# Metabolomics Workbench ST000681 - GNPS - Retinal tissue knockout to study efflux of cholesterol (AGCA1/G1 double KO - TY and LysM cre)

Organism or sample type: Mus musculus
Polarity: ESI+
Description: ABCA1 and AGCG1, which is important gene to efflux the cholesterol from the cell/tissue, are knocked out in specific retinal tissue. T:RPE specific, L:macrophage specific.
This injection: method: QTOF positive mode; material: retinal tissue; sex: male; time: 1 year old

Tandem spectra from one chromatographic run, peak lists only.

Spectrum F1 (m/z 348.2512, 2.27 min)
149.023 20
289.271 16
313.200 12
313.218 15
313.270 17
322.271 95
331.217 18
333.236 18
333.280 15
348.252 100

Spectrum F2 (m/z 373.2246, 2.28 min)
151.096 3
313.204 27
331.216 17
333.302 8
348.258 3
350.322 3
355.216 3
355.283 100
373.221 4

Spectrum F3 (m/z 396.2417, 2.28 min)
149.024 27
295.194 21
313.205 100
331.216 51
336.222 7
355.221 10
355.282 54
373.227 14
391.283 11
391.333 8

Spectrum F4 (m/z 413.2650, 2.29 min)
295.195 6
313.205 100
331.216 66
355.220 9
355.281 20
373.226 5
379.290 4
391.287 4
391.328 3
413.269 18

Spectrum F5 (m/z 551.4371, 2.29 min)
119.086 11
295.194 8
313.207 100
331.217 60
355.281 21
391.285 10
413.269 33
413.319 12
534.291 13
551.435 24

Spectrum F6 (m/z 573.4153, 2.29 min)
313.204 100
331.216 57
355.282 18
413.264 31
413.310 8
534.294 23
551.252 16
551.329 12
551.429 44
573.413 55

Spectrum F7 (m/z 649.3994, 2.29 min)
313.205 70
331.218 44
355.279 16
413.270 31
413.319 11
471.190 11
534.299 12
551.426 24
573.354 25
573.417 100

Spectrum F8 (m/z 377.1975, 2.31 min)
149.023 15
220.125 84
235.145 44
274.274 38
295.192 18
313.205 76
314.149 17
331.149 63
331.212 100
377.202 39

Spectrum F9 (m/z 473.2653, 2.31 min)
59.063 24
301.140 18
301.211 8
313.204 17
331.147 8
331.215 22
377.297 9
383.200 100
383.331 51
473.268 35

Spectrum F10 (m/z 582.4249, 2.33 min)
184.072 5
487.278 30
506.352 4
523.430 4
524.371 45
540.448 27
546.350 100
561.377 38
562.322 33
562.380 19

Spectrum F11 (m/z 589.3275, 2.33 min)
59.063 14
133.086 4
177.110 5
311.252 8
327.201 2
371.228 33
567.446 6
584.473 100
589.327 67

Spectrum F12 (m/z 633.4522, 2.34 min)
311.255 9
371.231 14
567.453 3
573.417 4
584.472 62
589.328 38
589.428 100
633.453 31

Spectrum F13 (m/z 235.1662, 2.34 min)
57.073 16
179.107 18
205.094 6
220.127 36
235.170 100

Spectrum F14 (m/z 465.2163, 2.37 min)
119.085 3
220.124 10
223.148 6
235.149 31
237.164 7
301.142 8
331.149 25
342.372 100
374.221 3
374.306 9

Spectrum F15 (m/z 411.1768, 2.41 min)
59.063 9
133.063 11
199.113 13
279.095 21
337.216 42
337.267 17
366.135 16
366.205 16
366.261 100
366.351 11

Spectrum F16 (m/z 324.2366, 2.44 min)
97.067 5
101.057 6
115.078 10
127.086 5
149.024 9
163.073 11
256.169 8
256.265 100
289.205 4
307.223 7

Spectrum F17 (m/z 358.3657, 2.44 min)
251.047 12
256.264 53
327.078 22
327.193 9
327.229 45
337.227 28
341.092 22
354.249 14
354.281 10
358.367 100

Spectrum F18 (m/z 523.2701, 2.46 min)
59.063 13
239.147 8
341.306 72
435.369 13
452.396 33
461.269 27
464.315 21
482.322 100
504.308 45
523.271 23

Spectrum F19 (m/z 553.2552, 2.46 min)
341.306 19
452.396 9
461.263 5
464.316 5
482.329 25
504.305 10
504.383 3
523.278 10
523.330 14
553.258 100

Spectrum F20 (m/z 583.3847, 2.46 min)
219.174 100
482.328 2
553.259 18
583.387 74

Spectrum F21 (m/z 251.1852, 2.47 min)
57.034 8
57.041 2
57.074 2
59.051 63
121.029 43
149.022 100
177.049 21
205.120 5

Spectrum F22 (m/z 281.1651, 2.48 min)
121.026 4
122.030 7
149.023 70
150.025 93
151.028 100
205.086 7
206.088 6
207.091 12
251.184 9
281.162 10

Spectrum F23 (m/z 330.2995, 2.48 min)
91.055 29
149.022 100
150.026 22
151.027 25
205.083 22
207.091 7
281.249 7
299.259 16
313.141 30
313.276 27

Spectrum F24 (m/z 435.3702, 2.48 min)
149.022 100
150.025 12
151.030 15
205.086 31
281.246 9
295.300 9
299.260 26
313.142 46
313.272 25
330.337 38

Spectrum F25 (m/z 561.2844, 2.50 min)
59.064 8
184.072 10
327.203 23
377.088 9
501.377 76
523.423 16
533.279 29
540.446 100
550.383 48
561.286 20

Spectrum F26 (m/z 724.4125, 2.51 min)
88.113 19
659.282 6
695.358 67
724.408 100

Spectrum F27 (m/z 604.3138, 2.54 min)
133.087 4
177.113 4
283.173 43
342.374 4
415.214 2
457.351 100
479.396 21
496.421 69
604.313 28

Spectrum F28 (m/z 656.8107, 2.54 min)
457.350 37
496.420 27
581.242 28
583.249 24
584.252 15
604.316 20
637.306 100
639.312 58
640.315 56
654.334 17

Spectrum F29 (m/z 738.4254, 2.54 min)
102.090 4
102.128 22
581.239 12
583.244 3
637.309 35
639.311 6
640.317 7
659.285 22
675.264 100
738.420 98

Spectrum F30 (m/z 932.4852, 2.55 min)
279.158 2
525.180 2
581.241 13
637.305 100
654.331 47
659.286 5
675.262 28
738.420 46
932.475 10

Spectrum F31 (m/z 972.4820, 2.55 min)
581.244 14
582.246 3
637.305 100
638.312 26
654.332 47
655.337 9
656.807 3
738.419 3
972.480 19

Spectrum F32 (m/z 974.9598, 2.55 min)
581.243 16
582.246 4
637.307 100
638.311 22
654.334 14
659.287 28
660.292 5
972.484 7
972.985 5
974.961 6

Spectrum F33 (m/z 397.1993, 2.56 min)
119.085 34
149.022 100
161.095 14
167.033 11
175.148 20
195.122 11
285.223 31
391.201 7
391.283 16
397.200 13

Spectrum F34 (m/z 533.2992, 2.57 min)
119.086 27
120.089 8
133.064 10
235.148 2
263.127 10
307.118 4
397.203 9
411.183 6
413.323 8
531.275 100

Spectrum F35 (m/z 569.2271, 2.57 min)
119.085 4
120.088 3
263.128 6
397.202 7
411.183 5
413.312 3
413.331 4
531.274 100
533.280 38
569.232 29

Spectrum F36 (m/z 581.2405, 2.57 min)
337.024 6
393.091 6
397.203 3
413.321 4
469.114 4
525.180 17
531.271 48
533.280 14
569.232 19
581.240 100

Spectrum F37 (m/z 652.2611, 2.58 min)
337.022 10
393.085 8
397.201 2
469.116 4
525.180 23
531.271 27
533.281 10
569.234 14
581.242 100
635.293 7

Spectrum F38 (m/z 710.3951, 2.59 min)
74.097 4
525.190 2
581.247 7
584.250 2
637.306 10
640.312 5
682.360 3
696.365 100
710.394 23

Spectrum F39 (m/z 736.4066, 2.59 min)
581.240 6
637.298 10
640.314 5
682.365 4
696.364 100
710.391 38
736.417 11

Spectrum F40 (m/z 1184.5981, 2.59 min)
397.200 4
411.179 2
531.274 100
548.301 18
637.305 6
696.362 16
710.395 5
736.277 3
736.407 4
1184.602 50

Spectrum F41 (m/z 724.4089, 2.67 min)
88.113 15
637.312 1
695.361 22
722.108 1
724.411 100

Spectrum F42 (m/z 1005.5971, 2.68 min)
369.298 54
695.360 2
724.412 100
735.277 7
945.509 29

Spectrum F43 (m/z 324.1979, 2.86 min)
59.052 85
87.048 37
115.075 86
149.021 66
173.117 48
279.167 70
289.205 100
307.175 60
307.226 39
324.196 93

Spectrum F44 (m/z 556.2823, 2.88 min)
159.080 27
175.014 5
231.077 6
294.317 10
312.328 5
448.324 4
466.330 37
483.195 10
539.256 100
556.279 9

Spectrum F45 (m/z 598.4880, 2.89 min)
59.062 10
159.080 9
231.077 4
466.330 10
483.195 11
539.256 100
556.278 8
556.445 7
581.464 12
598.487 55

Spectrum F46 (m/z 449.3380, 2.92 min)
59.062 18
301.141 100
413.271 26
413.309 2
413.328 3
426.191 2
443.240 5
443.334 8
449.338 4

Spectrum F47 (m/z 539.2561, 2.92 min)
131.087 9
159.080 66
175.014 14
231.076 9
301.142 100
413.260 14
413.280 17
449.335 10
483.195 12
539.258 82

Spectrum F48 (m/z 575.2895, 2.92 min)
149.022 9
159.080 57
175.015 18
231.077 11
279.157 16
301.140 63
413.263 22
433.150 28
483.201 12
539.258 100

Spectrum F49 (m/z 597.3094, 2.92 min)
59.062 28
159.080 9
279.155 6
280.163 6
301.140 18
377.095 5
413.272 7
433.152 17
539.257 38
597.310 100

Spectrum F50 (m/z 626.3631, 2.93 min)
88.112 17
301.145 9
413.270 5
433.154 11
455.129 4
539.256 19
575.290 4
575.320 3
597.305 100
626.361 54

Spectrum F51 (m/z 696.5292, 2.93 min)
301.141 6
309.281 13
433.156 10
483.199 4
539.258 26
581.544 10
597.310 100
626.360 87
626.464 4
696.523 36

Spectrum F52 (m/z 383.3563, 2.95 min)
59.067 4
149.023 100
149.129 4
157.101 4
175.129 4
251.120 4
251.187 9
301.141 38
309.134 5
309.197 6

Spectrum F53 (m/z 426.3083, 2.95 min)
101.060 5
149.024 23
251.187 7
301.145 32
309.236 7
383.149 8
383.261 7
383.330 100
383.429 7
391.353 7

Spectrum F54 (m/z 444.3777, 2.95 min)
59.063 44
149.023 9
301.139 32
383.328 100
409.281 11
426.265 8
426.307 19
426.344 8
427.352 8
444.380 30

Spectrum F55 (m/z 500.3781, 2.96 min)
175.134 11
301.140 35
383.241 9
383.329 100
409.280 22
426.319 11
444.282 11
444.374 73
483.354 37
500.377 93

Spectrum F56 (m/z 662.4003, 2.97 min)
297.283 2
355.072 3
371.108 4
420.186 3
537.434 5
554.260 100
554.466 18
640.321 2
640.507 3
662.403 11

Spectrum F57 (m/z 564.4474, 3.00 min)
309.279 17
397.204 3
411.182 2
419.184 4
531.273 37
547.418 4
553.256 100
564.445 17

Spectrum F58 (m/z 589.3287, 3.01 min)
59.062 59
309.278 35
397.196 2
419.180 3
531.270 37
547.419 6
553.255 94
564.363 3
564.446 21
589.326 100

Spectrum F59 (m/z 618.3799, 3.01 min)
88.113 20
309.282 29
531.275 22
547.437 3
553.258 49
564.451 13
589.325 100
608.426 4
608.464 20
618.374 23

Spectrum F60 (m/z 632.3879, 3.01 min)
88.113 8
309.277 24
435.170 9
531.277 22
553.255 44
564.433 7
589.325 100
608.461 9
608.486 9
618.376 30

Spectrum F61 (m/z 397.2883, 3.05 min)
119.086 4
253.252 6
327.289 18
341.306 3
345.297 12
359.205 4
359.367 4
367.196 3
367.283 100
381.297 30

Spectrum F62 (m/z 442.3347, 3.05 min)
175.130 7
327.289 24
345.303 9
367.282 100
381.246 6
381.296 46
397.266 6
397.298 5
425.313 14
442.338 14

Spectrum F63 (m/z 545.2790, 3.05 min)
183.043 10
229.000 21
327.291 20
345.300 14
367.282 100
381.299 36
425.315 15
435.168 43
442.339 17
442.376 9

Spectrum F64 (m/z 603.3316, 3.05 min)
183.041 15
229.002 35
367.281 100
381.281 10
425.316 13
435.169 77
545.258 12
545.283 19
545.382 17
603.339 15

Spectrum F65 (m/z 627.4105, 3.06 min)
219.175 100
229.002 22
367.282 53
381.302 17
425.317 17
435.168 34
442.335 20
545.292 16
603.340 18
603.446 13

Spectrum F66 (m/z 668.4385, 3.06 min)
59.062 16
219.174 100
229.005 9
367.284 31
381.303 12
435.169 29
545.280 17
603.333 10
627.418 53
668.438 33

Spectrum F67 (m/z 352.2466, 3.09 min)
74.098 15
253.252 22
271.263 5
327.289 100
328.084 5
335.207 3
335.298 3
345.153 2
345.193 5
345.300 26

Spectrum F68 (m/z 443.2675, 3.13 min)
301.143 6
327.218 31
341.237 34
345.230 10
359.247 9
383.249 11
402.356 7
413.267 100
413.323 9
443.267 45

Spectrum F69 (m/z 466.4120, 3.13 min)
327.221 74
341.237 83
345.232 36
359.247 26
383.245 21
413.267 94
443.269 100
443.331 20
449.383 18
466.407 11

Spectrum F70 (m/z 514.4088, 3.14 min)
171.028 35
327.220 58
341.234 72
413.266 100
443.268 97
449.384 43
466.311 49
466.418 42
497.386 41
514.409 98

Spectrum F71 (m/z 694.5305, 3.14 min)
171.028 5
341.237 5
350.305 24
413.266 7
443.269 8
497.383 9
514.304 12
514.409 17
579.535 100
694.539 22

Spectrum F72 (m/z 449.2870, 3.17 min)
59.062 21
301.140 3
302.143 5
341.236 33
351.307 100
359.246 11
367.278 18
383.252 58
383.326 31
449.282 5

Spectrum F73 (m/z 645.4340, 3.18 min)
219.175 2
301.140 12
597.402 5
602.358 71
618.329 100

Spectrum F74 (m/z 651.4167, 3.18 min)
219.175 2
301.141 19
367.279 4
399.303 2
597.397 5
602.354 70
618.330 100
645.352 2
645.437 6
645.471 2

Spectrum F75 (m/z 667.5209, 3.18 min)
301.141 4
327.221 14
341.236 9
345.231 7
602.356 20
607.498 11
618.330 29
651.416 7
651.541 7
667.519 100

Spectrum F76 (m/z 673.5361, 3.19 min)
327.220 18
329.242 86
341.234 13
345.234 8
367.282 15
602.355 10
607.499 7
618.326 19
667.518 100
673.533 50

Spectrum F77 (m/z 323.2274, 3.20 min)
121.030 2
149.023 100
323.225 16

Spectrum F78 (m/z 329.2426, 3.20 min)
98.986 3
149.023 7
174.990 2
271.265 3
323.233 7
327.078 8
327.176 3
327.290 100
329.241 71

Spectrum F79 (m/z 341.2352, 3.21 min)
310.232 3
323.224 9
327.074 6
327.091 3
327.290 78
329.000 4
329.195 9
329.243 100
329.299 11
341.236 48

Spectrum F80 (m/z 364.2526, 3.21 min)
253.252 22
271.261 5
323.226 4
327.289 100
329.293 12
341.234 17
345.299 41
347.304 6
359.248 4
362.324 6

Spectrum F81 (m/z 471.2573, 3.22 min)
149.023 100
167.033 10
279.158 7
367.282 29
369.288 13
391.285 27
471.256 94

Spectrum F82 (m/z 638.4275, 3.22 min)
59.062 51
149.024 14
279.159 3
350.315 2
367.282 15
369.286 8
391.286 15
471.256 100
471.356 4
638.427 98

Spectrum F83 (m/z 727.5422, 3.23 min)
327.218 8
341.237 7
367.280 6
391.284 7
443.267 18
471.254 51
607.493 14
638.429 78
667.516 100
727.536 10

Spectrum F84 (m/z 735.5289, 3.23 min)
327.220 11
341.237 11
345.231 6
443.269 17
471.254 23
607.494 10
638.425 41
667.517 100
727.542 11
735.531 27

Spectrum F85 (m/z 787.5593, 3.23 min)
341.236 7
383.243 7
443.266 21
471.255 20
607.496 10
638.429 39
667.514 100
727.513 6
735.440 8
735.537 47

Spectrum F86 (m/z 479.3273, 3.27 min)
59.063 49
88.113 35
89.117 8
253.254 18
285.167 6
327.290 100
328.085 22
345.152 13
345.218 47
345.299 34

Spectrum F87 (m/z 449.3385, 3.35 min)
59.063 49
301.144 9
366.265 2
413.267 100
449.336 21

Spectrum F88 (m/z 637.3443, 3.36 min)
165.033 4
297.125 4
301.143 5
353.187 16
413.265 100
449.338 31
478.251 3
478.390 43
525.207 5
581.276 25

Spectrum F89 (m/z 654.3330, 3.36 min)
353.188 4
413.266 2
525.197 3
581.274 10
637.319 100
654.342 32

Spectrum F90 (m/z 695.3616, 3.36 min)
59.062 6
353.188 5
393.084 3
525.196 5
580.539 3
581.275 13
637.320 100
654.342 11

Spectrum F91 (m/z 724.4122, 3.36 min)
88.113 11
580.536 4
581.278 4
637.323 47
654.338 5
695.378 100

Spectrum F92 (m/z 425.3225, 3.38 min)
301.140 14
334.282 3
341.237 3
383.251 5
383.334 39
385.329 28
403.229 7
403.316 3
403.347 10
425.319 100

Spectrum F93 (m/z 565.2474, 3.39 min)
301.139 12
383.329 29
385.331 20
403.345 12
425.322 100
453.123 6
497.381 7
509.182 8
514.411 15
565.245 26

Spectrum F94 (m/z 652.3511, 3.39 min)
88.113 20
223.051 16
301.139 11
383.325 17
385.330 14
403.341 11
425.325 100
509.177 12
565.245 72
652.357 35

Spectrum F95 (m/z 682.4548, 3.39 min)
59.062 27
383.335 20
385.329 13
425.322 60
509.185 11
531.266 8
565.244 54
652.354 57
665.343 13
682.454 100

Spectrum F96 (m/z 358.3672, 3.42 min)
149.023 46
150.026 27
151.028 33
207.093 8
281.171 13
284.295 100
341.096 23
341.189 5
341.305 13
358.371 68

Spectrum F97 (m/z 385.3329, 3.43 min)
59.063 9
149.022 23
150.027 8
151.029 10
207.089 9
284.295 87
341.101 25
341.305 8
358.370 100
385.335 16

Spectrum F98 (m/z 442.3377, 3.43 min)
59.050 3
149.023 100
279.155 10
391.287 30
425.302 3
425.317 8
429.239 29
429.310 8
429.370 3
442.337 10

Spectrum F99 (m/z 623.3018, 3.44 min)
59.063 34
165.089 22
191.105 42
253.109 27
271.113 26
391.282 42
442.337 19
523.409 32
540.420 54
623.298 100

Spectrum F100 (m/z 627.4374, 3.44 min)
59.062 21
191.106 17
271.116 25
391.285 20
475.299 17
523.407 19
540.420 37
623.299 100
623.442 18
627.436 56

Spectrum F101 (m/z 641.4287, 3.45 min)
219.176 57
271.115 13
301.143 13
391.284 24
429.240 24
523.395 44
523.421 13
540.429 36
623.302 100
627.432 89

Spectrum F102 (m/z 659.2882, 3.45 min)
219.175 100
391.284 23
492.393 24
523.407 29
540.425 46
623.300 75
623.325 38
627.433 93
627.459 25
641.429 43

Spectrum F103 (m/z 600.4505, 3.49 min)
147.065 9
241.181 9
259.189 23
371.317 100
382.250 9
382.291 11
388.242 13
388.340 9
453.359 11
600.451 86

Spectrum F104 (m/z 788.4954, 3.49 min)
59.063 7
177.089 7
259.189 6
327.178 11
371.315 45
415.250 10
425.324 13
453.358 21
600.454 100
788.499 90

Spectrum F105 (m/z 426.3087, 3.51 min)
101.057 21
337.202 16
337.218 15
341.095 49
341.301 100
359.322 54
376.331 58
391.361 43
409.284 32
409.371 15

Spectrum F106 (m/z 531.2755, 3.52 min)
119.085 100
133.064 30
337.214 5
341.099 5
341.306 11
391.358 7
397.199 7
409.284 15
426.308 17
531.274 89

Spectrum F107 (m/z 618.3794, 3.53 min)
88.113 12
397.198 7
409.276 6
426.313 11
531.276 95
553.261 100
553.363 7
553.453 8
553.500 5
618.385 20

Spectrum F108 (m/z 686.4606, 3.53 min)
149.022 54
167.033 14
205.085 11
279.159 41
391.284 100
531.276 30
553.259 40
553.402 4
618.388 31
686.470 14

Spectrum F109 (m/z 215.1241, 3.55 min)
69.961 19
123.077 9
127.091 22
131.076 13
131.962 73
149.971 63
156.074 5
172.984 36
173.125 31
215.125 100

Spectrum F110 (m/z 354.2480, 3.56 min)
59.052 61
87.043 29
117.092 15
175.132 29
215.124 19
261.112 23
311.199 16
311.313 35
337.225 100
354.251 62

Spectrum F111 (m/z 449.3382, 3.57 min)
59.063 100
279.095 2
354.254 2
366.263 10
449.336 52

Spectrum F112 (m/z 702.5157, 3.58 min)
133.062 2
177.090 17
337.225 2
366.266 10
391.285 2
449.339 100
589.330 38
589.426 10
589.461 3
702.519 45

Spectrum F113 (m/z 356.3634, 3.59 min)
59.062 100
88.113 4
161.095 4
177.164 4
249.185 6
325.240 6
325.272 8
325.319 19
339.327 21
356.360 23

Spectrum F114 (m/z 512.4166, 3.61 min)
133.085 2
165.089 2
301.143 4
327.200 5
413.266 100
447.286 16
464.315 5
464.372 8
512.416 12

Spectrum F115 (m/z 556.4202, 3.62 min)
177.090 10
327.206 10
371.231 7
413.268 100
447.288 16
464.303 6
464.360 5
464.389 6
512.345 16
512.419 22

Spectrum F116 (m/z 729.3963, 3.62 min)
59.062 12
177.091 7
327.199 7
413.269 54
447.290 8
464.374 7
512.336 11
512.418 21
556.431 57
729.398 100

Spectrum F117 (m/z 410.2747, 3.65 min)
132.138 4
149.023 100
167.033 6
279.158 6
365.345 5
383.345 8
391.285 33
393.298 6
401.210 5
401.342 13

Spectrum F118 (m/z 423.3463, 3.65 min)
149.023 100
279.162 15
365.350 21
383.338 10
383.355 13
391.286 59
401.214 18
401.344 26
410.231 12
410.272 24
